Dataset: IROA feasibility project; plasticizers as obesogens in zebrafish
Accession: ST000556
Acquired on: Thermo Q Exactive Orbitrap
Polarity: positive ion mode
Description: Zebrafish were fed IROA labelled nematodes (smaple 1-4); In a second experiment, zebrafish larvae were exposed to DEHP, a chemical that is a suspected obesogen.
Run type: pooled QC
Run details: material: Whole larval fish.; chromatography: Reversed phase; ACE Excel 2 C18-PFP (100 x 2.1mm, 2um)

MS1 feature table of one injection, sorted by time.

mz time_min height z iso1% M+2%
84.064 7.67 2.8e5 - - -
377.171 7.68 1.5e5 1 20 -
176.971 7.68 1.3e5 - - -
211.037 7.69 5.5e5 1 7 8
156.049 7.69 4.4e5 2 12 -
144.541 7.70 9.7e5 - - -
111.044 7.70 8.7e5 1 7 -
367.136 7.70 1.6e5 - - -
119.049 7.70 1.5e5 - - -
167.557 7.70 1.4e5 - - -
217.045 7.70 1.3e5 - - -
109.065 7.70 9.4e5 1 6 -
192.054 7.70 9.2e5 2 20 -
147.546 7.70 4.9e5 - - -
126.531 7.70 4.0e5 - - -
252.053 7.70 3.7e5 1 10 -
81.070 7.70 3.5e5 1 6 -
136.038 7.70 3.1e5 - - -
204.122 7.70 2.7e5 - - -
383.101 7.70 1.3e5 1 19 -
124.076 7.71 4.0e5 1 8 -
388.252 7.71 1.4e6 1 19 4
393.207 7.71 3.5e5 1 21 -
371.226 7.71 3.3e5 1 19 -
264.141 7.71 3.0e5 1 15 -
245.185 7.71 1.7e5 1 16 -
215.125 7.71 1.6e5 - - -
272.159 7.72 5.3e5 1 4 -
261.123 7.72 4.3e5 1 14 -
98.984 7.74 1.9e5 - - -
174.113 7.74 5.0e5 1 8 -
156.042 7.74 2.5e5 1 7 -
111.117 7.75 3.2e5 1 9 -
211.094 7.75 2.6e5 1 10 -
153.091 7.75 2.5e5 1 9 -
134.546 7.75 1.7e5 - - -
303.191 7.75 6.7e5 1 15 2
143.551 7.75 1.7e5 - - -
229.095 7.76 2.4e5 1 13 -
207.113 7.76 1.4e5 - - -
173.117 7.76 1.6e5 - - -
100.510 7.76 1.6e5 - - -
295.128 7.77 5.1e5 1 16 -
155.107 7.77 2.3e5 1 10 -
191.128 7.77 1.6e5 1 10 -
145.086 7.77 1.5e5 - - -
134.054 7.78 3.1e5 - - -
111.080 7.78 2.4e5 1 7 -
83.086 7.78 1.5e5 - - -
145.563 7.78 1.4e5 - - -
213.111 7.78 1.3e5 - - -
289.161 7.78 1.9e5 1 13 -
267.180 7.78 1.8e5 1 14 -
372.185 7.78 1.8e5 1 15 -
243.183 7.78 1.3e5 2 34 -
296.116 7.80 1.4e5 - - -
157.549 7.81 2.2e5 - - -
217.107 7.81 1.2e6 1 10 2
206.081 7.81 2.2e5 1 12 -
257.100 7.81 1.5e5 1 11 -
228.063 7.82 9.4e5 1 11 -
146.060 7.82 6.0e5 1 11 -
92.522 7.83 3.7e5 - - -
402.233 7.83 2.6e5 1 19 -
89.507 7.83 2.0e5 - - -
138.091 7.86 1.2e6 1 8 -
156.102 7.86 5.9e5 1 8 56
243.133 7.86 2.8e5 1 10 -
129.536 7.86 1.1e6 1 1 3
161.081 7.86 5.0e5 1 8 -
115.075 7.86 4.1e5 1 7 -
183.063 7.86 2.5e5 - - -
138.541 7.86 2.2e5 - - -
240.054 7.86 2.1e5 1 9 -
141.546 7.86 2.0e5 - - -
120.531 7.86 1.7e5 - - -
180.054 7.86 1.7e5 2 16 -
432.280 7.86 1.1e6 1 21 4
130.159 7.86 8.0e5 1 8 -
155.070 7.86 3.5e5 1 8 -
437.236 7.86 2.7e5 1 18 -
415.252 7.86 2.3e5 1 20 -
267.120 7.87 3.0e5 1 13 -
227.128 7.87 1.5e5 1 12 -
244.154 7.88 3.6e5 1 13 -
209.078 7.88 3.3e5 1 10 13
169.086 7.88 2.9e5 1 11 -
204.122 7.88 2.2e5 1 9 -
185.128 7.88 1.4e5 1 8 -
173.117 7.89 3.5e5 1 12 -
155.107 7.89 2.6e5 1 11 -
218.175 7.89 1.8e5 1 9 -
180.070 7.90 7.0e5 2 18 -
168.562 7.90 6.5e5 2 13 -
140.068 7.90 1.4e6 - - -
111.541 7.91 2.3e5 - - -
176.065 7.91 1.5e5 2 24 -
155.551 7.91 8.3e5 2 13 -
177.091 7.91 4.4e5 1 15 -
158.047 7.91 3.2e5 2 14 -
176.057 7.91 1.5e5 - - -
231.122 7.92 1.4e6 1 14 -
248.148 7.92 8.3e5 1 11 -
276.181 7.92 5.6e5 1 14 -
164.556 7.92 2.9e5 2 17 -
108.536 7.92 1.4e5 - - -
174.055 7.92 1.4e5 1 12 -
159.541 7.93 5.9e5 2 16 -
202.047 7.93 9.5e5 1 10 -
196.039 7.93 7.3e5 1 6 -
155.013 7.93 4.0e5 - - -
379.201 7.93 2.9e5 2 48 -
259.039 7.93 2.6e5 1 14 -
173.023 7.93 2.5e5 - - -
148.034 7.93 2.5e5 - - -
162.054 7.93 2.3e5 - - -
118.065 7.93 2.1e5 - - -
150.536 7.94 1.2e6 2 12 -
171.049 7.94 2.1e5 2 13 -
139.028 7.94 1.8e5 - - -
219.552 7.94 1.6e5 2 15 -
241.565 7.95 2.6e5 2 23 -
287.099 7.95 1.1e6 1 14 2
416.212 7.95 1.6e5 1 18 -
172.549 7.95 1.2e6 2 16 -
268.154 7.95 7.9e5 1 15 -
193.062 7.95 5.3e5 2 18 -
130.050 7.95 3.5e5 1 6 -
170.047 7.95 1.8e5 2 15 -
91.054 7.95 1.6e5 - - -
284.091 7.95 1.4e5 2 26 -
181.555 7.96 8.6e5 2 16 -
245.185 7.96 9.6e5 1 13 -
172.006 7.96 1.6e5 - - -
216.138 7.97 4.7e5 1 14 -
208.133 7.97 1.6e5 - - -
253.580 7.97 1.4e5 2 35 -
201.112 7.97 5.4e5 1 10 -
219.122 7.97 2.5e5 1 14 -
149.552 7.97 2.0e5 - - -
183.102 7.97 1.8e5 1 13 -
267.121 7.97 1.6e5 1 15 -
155.070 7.98 4.7e5 1 8 -
285.100 7.98 2.2e5 1 14 -
446.258 7.98 1.8e5 1 19 -
269.125 7.98 1.3e6 1 14 2
127.075 7.98 1.9e5 - - -
142.544 7.99 7.6e5 - - -
163.057 7.99 8.4e5 2 13 -
188.070 7.99 5.4e5 1 12 -
114.127 7.99 5.1e5 1 9 -
129.055 7.99 4.5e5 1 6 -
222.134 7.99 3.6e5 1 9 -
111.044 7.99 3.1e5 1 8 -
250.164 7.99 2.3e5 - - -
140.041 7.99 1.8e5 - - -
515.264 7.99 1.8e5 1 37 -
101.060 7.99 1.6e5 - - -
476.304 7.99 7.4e5 1 25 4
134.060 7.99 5.2e5 1 8 -
334.016 7.99 2.0e5 1 14 -
481.262 7.99 1.9e5 1 24 -
459.278 7.99 1.8e5 1 22 -
292.990 7.99 1.4e5 - - -
132.045 8.00 2.7e5 - - -
192.105 8.00 2.3e5 - - -
133.052 8.00 1.5e5 - - -
213.112 8.01 3.3e5 1 11 -
250.064 8.01 3.2e5 1 15 -
89.507 8.01 1.9e5 - - -
152.070 8.02 2.3e5 1 9 -
114.073 8.02 1.9e5 - - -
141.091 8.03 3.4e5 1 7 -
155.118 8.03 6.9e5 1 9 -
139.076 8.03 6.7e5 1 9 -
149.023 8.03 2.6e5 1 9 -
267.120 8.03 2.3e5 1 14 -
177.100 8.03 1.7e5 - - -
246.169 8.04 9.8e5 1 12 -
155.107 8.04 2.0e5 1 8 -
128.107 8.05 2.4e5 - - -
156.042 8.05 2.2e5 - - -
239.088 8.05 1.9e5 1 9 -
265.154 8.05 1.8e5 1 19 -
229.146 8.05 1.6e5 1 23 -
137.096 8.05 1.5e5 - - -
174.113 8.05 4.8e5 1 8 -
243.133 8.07 3.1e5 1 11 -
227.128 8.07 3.2e5 - - -
211.143 8.07 2.0e5 1 13 -
245.137 8.07 1.8e5 1 13 -
129.091 8.07 1.7e5 - - -
140.068 8.09 9.6e5 1 6 -
129.055 8.09 3.5e5 1 7 -
163.057 8.10 6.0e5 2 14 -
201.112 8.10 1.4e5 - - -
160.097 8.10 1.3e5 - - -
151.549 8.10 1.1e6 2 14 -
215.075 8.10 2.6e5 2 24 -
163.133 8.10 1.6e5 - - -
198.710 8.10 1.4e5 - - -
218.138 8.10 7.0e5 1 11 -
143.045 8.10 4.1e5 - - -
111.541 8.10 2.1e5 - - -
417.148 8.10 2.1e5 1 22 -
216.123 8.10 1.6e5 - - -
231.060 8.10 1.5e5 - - -
174.565 8.10 1.4e5 - - -
490.284 8.10 1.4e5 1 20 -
141.525 8.10 1.3e5 - - -
206.070 8.11 9.4e5 2 21 -
395.167 8.11 9.0e5 1 20 5
133.538 8.11 5.8e5 - - -
105.070 8.11 3.7e5 1 9 -
266.069 8.11 3.6e5 1 13 -
95.086 8.11 1.9e5 - - -
162.038 8.11 1.6e5 - - -
81.070 8.11 1.5e5 - - -
520.332 8.11 4.8e5 1 26 5
225.051 8.12 3.7e5 - - -
146.060 8.12 3.5e5 - - -
403.185 8.12 1.6e5 1 24 -
245.185 8.12 9.2e5 1 14 -
171.091 8.12 1.5e5 - - -
231.123 8.13 5.7e5 1 11 -
153.111 8.13 5.1e5 - - -
146.093 8.13 2.3e5 - - -
185.081 8.13 9.2e5 1 12 -
140.068 8.13 9.0e5 1 6 -
144.081 8.13 9.0e5 1 10 -
227.130 8.13 6.3e5 - - -
207.062 8.13 5.3e5 1 10 -
167.070 8.13 3.0e5 1 9 -
329.157 8.13 2.5e5 1 17 -
202.107 8.13 2.3e5 - - -
139.076 8.13 2.1e5 - - -
372.199 8.13 1.5e5 2 40 -
153.044 8.13 1.5e5 2 17 -
132.809 8.16 1.5e5 - - -
174.149 8.16 3.8e5 1 11 -
196.130 8.16 1.6e5 - - -
156.138 8.16 4.3e5 1 10 -
283.115 8.17 1.4e5 1 15 -
171.992 8.18 4.3e5 - - -
89.507 8.18 2.0e5 - - -
152.070 8.19 4.3e5 1 9 -
82.022 8.19 1.7e5 - - -
211.143 8.19 6.4e5 1 13 -
91.024 8.19 1.8e5 - - -
92.522 8.19 4.0e5 - - -
195.099 8.20 7.1e5 1 11 -
173.117 8.20 6.1e5 1 9 -
190.143 8.20 3.0e5 1 10 -
155.107 8.20 3.0e5 1 10 -
137.096 8.20 2.7e5 1 10 -
147.062 8.20 1.4e5 - - -
267.120 8.20 2.9e5 1 15 -
564.360 8.22 2.4e5 1 27 -
150.091 8.23 1.2e6 1 9 -
207.062 8.23 1.0e6 1 10 1
198.209 8.23 5.2e5 - - -
149.059 8.23 4.4e5 1 11 -
141.536 8.23 4.0e5 - - -
211.094 8.23 2.2e5 1 10 -
329.156 8.23 1.3e5 1 14 -
174.113 8.24 9.5e5 1 8 -
128.107 8.24 2.0e5 1 8 -
141.091 8.24 2.0e5 1 9 -
132.102 8.24 1.7e5 - - -
156.102 8.24 1.4e5 - - -
211.143 8.24 8.5e5 1 11 -
222.148 8.24 4.5e5 1 13 -
269.135 8.24 2.2e5 1 13 -
147.560 8.24 1.4e5 - - -
170.117 8.25 5.1e5 1 10 -
188.128 8.25 4.1e5 1 11 -
225.069 8.25 1.7e5 2 24 -
210.110 8.25 1.6e5 - - -
122.547 8.25 8.7e5 - - -
167.070 8.27 1.2e6 1 10 -
121.065 8.27 2.3e5 1 8 -
153.044 8.27 5.5e5 2 17 -
175.073 8.27 7.7e5 1 11 -
100.029 8.27 1.8e5 - - -
291.144 8.27 1.5e5 1 14 -
237.052 8.28 7.4e5 1 11 6
230.138 8.28 5.9e5 1 12 -
263.138 8.28 5.4e5 1 14 -
160.052 8.28 4.8e5 2 14 -
185.023 8.28 1.3e5 - - -
148.544 8.29 2.8e5 - - -
181.086 8.29 2.0e5 1 18 -
419.168 8.29 2.0e5 1 25 -
220.133 8.29 1.7e5 - - -
135.080 8.29 1.7e5 - - -
163.075 8.29 1.3e5 - - -
187.097 8.30 1.2e6 1 9 -
205.106 8.30 7.8e5 1 10 -
227.089 8.30 5.0e5 1 9 -
151.549 8.30 4.4e5 2 13 -
163.057 8.30 4.4e5 2 15 -
101.023 8.30 2.6e5 - - -
222.133 8.30 1.8e5 1 9 -
202.144 8.30 1.7e5 - - -
142.544 8.30 1.7e5 - - -
119.034 8.30 1.6e5 - - -
227.128 8.30 1.6e5 1 11 -
105.091 8.31 2.7e5 - - -
153.127 8.31 2.6e5 1 13 -
190.143 8.31 1.4e6 1 10 -
135.554 8.31 3.5e5 - - -
135.117 8.31 1.7e5 - - -
147.062 8.31 7.3e5 - - -
119.086 8.31 4.1e5 1 8 -
218.175 8.31 3.3e5 1 11 -
89.507 8.31 2.2e5 - - -
211.130 8.31 2.1e5 1 10 -
109.101 8.31 1.7e5 - - -
359.526 8.34 3.0e5 3 69 -
204.122 8.34 1.3e5 - - -
271.115 8.34 5.3e5 1 12 -
139.075 8.34 2.2e5 1 10 18
137.132 8.35 3.5e5 1 11 -
192.102 8.35 1.7e5 1 11 -
143.106 8.36 3.6e5 1 7 -
125.096 8.36 1.9e5 1 10 -
313.162 8.36 1.3e5 1 19 -
91.027 8.38 1.0e6 - - -
132.475 8.38 4.8e5 - - -
199.987 8.38 2.5e5 - - -
127.075 8.38 1.5e5 - - -
209.115 8.38 1.3e5 - - -
143.070 8.39 2.9e5 1 8 -
115.075 8.39 1.4e5 - - -
153.091 8.39 9.3e5 1 10 -
276.126 8.39 2.1e5 - - -
146.054 8.39 1.6e5 - - -
216.159 8.40 7.7e5 1 11 -
335.222 8.40 1.8e5 2 35 -
202.144 8.40 1.6e5 1 13 -
159.102 8.40 5.0e5 1 9 -
295.114 8.40 4.4e5 1 14 -
140.055 8.40 1.6e5 - - -
211.143 8.40 5.6e5 1 12 -
318.192 8.40 1.4e5 - - -
79.054 8.41 2.0e5 - - -
290.159 8.41 3.8e5 1 18 -
205.143 8.41 1.5e5 - - -
227.127 8.42 4.6e5 1 16 -
395.168 8.42 3.6e5 - - -
205.097 8.42 2.2e5 - - -
309.020 8.42 5.9e5 1 14 -
79.054 8.42 5.9e5 1 10 -
174.565 8.42 3.6e5 2 17 -
232.986 8.42 2.9e5 - - -
246.132 8.42 2.4e5 - - -
133.064 8.42 1.6e5 - - -
198.081 8.42 1.5e5 2 27 -
81.070 8.42 1.2e6 1 8 -
95.086 8.42 1.2e6 1 7 -
299.114 8.42 8.9e5 2 34 -
143.045 8.42 5.7e5 - - -
225.051 8.42 4.7e5 1 12 -
146.063 8.42 4.3e5 - - -
266.138 8.42 2.7e5 1 21 -
226.583 8.42 2.7e5 2 24 -
230.138 8.42 2.4e5 - - -
373.184 8.42 2.2e5 1 25 -
145.046 8.42 1.6e5 - - -
216.123 8.43 1.1e6 1 12 -
163.057 8.43 9.2e5 2 18 -
101.023 8.43 5.6e5 - - -
118.065 8.43 4.8e5 1 6 -
266.069 8.43 4.3e5 - - -
125.096 8.43 3.6e5 - - -
247.128 8.43 3.4e5 - - -
413.057 8.43 2.9e5 1 18 5
419.074 8.43 2.7e5 1 19 -
599.145 8.43 2.6e5 1 30 -
162.038 8.43 2.5e5 2 10 -
156.048 8.43 2.2e5 2 10 -
273.167 8.43 1.8e5 - - -
411.133 8.43 1.6e5 1 18 -
454.084 8.43 1.6e5 1 17 -
133.538 8.43 9.6e5 - - -
143.106 8.43 7.6e5 1 10 -
134.555 8.43 1.9e5 - - -
251.185 8.43 1.8e5 - - -
282.041 8.43 1.8e5 - - -
222.083 8.43 1.4e5 - - -
201.112 8.43 1.3e6 1 10 -
218.138 8.43 9.7e5 - - -
219.122 8.43 8.9e5 1 14 -
183.102 8.43 5.7e5 1 14 -
264.196 8.43 5.5e5 1 26 -
267.994 8.43 2.1e5 - - -
152.051 8.43 2.1e5 - - -
231.060 8.43 1.4e5 - - -
131.036 8.43 1.4e5 - - -
241.104 8.44 4.1e5 - - -
